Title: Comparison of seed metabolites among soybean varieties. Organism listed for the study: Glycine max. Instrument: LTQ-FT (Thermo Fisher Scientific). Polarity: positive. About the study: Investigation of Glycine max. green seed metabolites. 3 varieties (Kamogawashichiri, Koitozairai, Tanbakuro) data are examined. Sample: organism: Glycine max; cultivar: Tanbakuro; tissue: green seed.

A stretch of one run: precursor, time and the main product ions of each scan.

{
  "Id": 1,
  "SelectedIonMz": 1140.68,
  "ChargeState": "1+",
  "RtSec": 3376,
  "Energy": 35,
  "mz_array": [1081.64,1082.65,1121.67,1122.68,1083.63,1123.73,1084.72,1010.71,1053.66,1124.74,1011.63],
  "intensity_array": [100,58,43,22,19,10,8,5,4,4,2]
}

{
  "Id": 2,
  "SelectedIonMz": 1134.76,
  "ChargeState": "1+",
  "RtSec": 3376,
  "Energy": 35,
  "mz_array": [1101.46,1102.51,1103.51,1044.45],
  "intensity_array": [100,85,25,3]
}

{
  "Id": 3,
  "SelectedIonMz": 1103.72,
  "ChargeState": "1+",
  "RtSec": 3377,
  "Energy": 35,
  "mz_array": [665.28,666.33,1043.44,1083.61,1044.50,647.31,1084.66,485.39,486.31,892.43,667.33,648.41,607.39,893.54,891.50,1045.43,1085.35,632.39,504.35,487.22,339.19,536.46],
  "intensity_array": [100,46,36,27,24,22,19,17,15,13,11,10,9,6,6,5,5,5,5,5,5,4]
}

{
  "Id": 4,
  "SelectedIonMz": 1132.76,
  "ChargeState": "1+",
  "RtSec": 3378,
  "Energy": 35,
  "mz_array": [1101.43,1043.47,665.53,1102.53],
  "intensity_array": [100,4,3,2]
}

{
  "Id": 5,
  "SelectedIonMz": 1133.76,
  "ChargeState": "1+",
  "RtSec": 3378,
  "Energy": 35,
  "mz_array": [1101.50,1102.48,1043.44,665.30],
  "intensity_array": [100,49,4,2]
}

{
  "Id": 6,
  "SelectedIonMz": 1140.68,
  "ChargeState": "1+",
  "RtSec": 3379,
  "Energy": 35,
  "mz_array": [1081.60,1082.64,1121.69,1122.64,1083.69,1123.66,1084.71,1010.68,1053.62,1011.74,1124.84,1111.62],
  "intensity_array": [100,58,35,20,19,8,7,5,5,3,3,3]
}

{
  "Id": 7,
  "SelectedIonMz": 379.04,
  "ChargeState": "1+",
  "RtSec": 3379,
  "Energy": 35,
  "mz_array": [309.97,312.01,311.01],
  "intensity_array": [100,31,14]
}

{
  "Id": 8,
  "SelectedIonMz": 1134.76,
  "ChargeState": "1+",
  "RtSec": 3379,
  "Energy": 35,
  "mz_array": [1101.53,1102.51,1103.57,1043.68],
  "intensity_array": [100,93,24,2]
}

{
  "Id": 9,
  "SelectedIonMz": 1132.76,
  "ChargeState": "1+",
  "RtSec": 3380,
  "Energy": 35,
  "mz_array": [1101.44,665.43,1043.54,1102.52],
  "intensity_array": [100,4,3,3]
}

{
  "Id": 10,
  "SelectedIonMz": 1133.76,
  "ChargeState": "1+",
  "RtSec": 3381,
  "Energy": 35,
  "mz_array": [1101.44,1102.56,1043.53,665.22],
  "intensity_array": [100,49,2,2]
}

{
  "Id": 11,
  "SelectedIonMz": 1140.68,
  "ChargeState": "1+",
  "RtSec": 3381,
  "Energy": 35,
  "mz_array": [1081.63,1082.65,1121.63,1122.67,1083.69,1123.65,1010.61,1084.66,1011.69,1124.74,1053.73,1111.71,1112.67],
  "intensity_array": [100,59,33,23,20,10,5,3,3,3,2,2,2]
}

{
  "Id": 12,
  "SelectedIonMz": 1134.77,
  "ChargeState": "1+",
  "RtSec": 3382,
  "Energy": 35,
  "mz_array": [1101.48,1102.51,1103.46,1044.61],
  "intensity_array": [100,87,20,3]
}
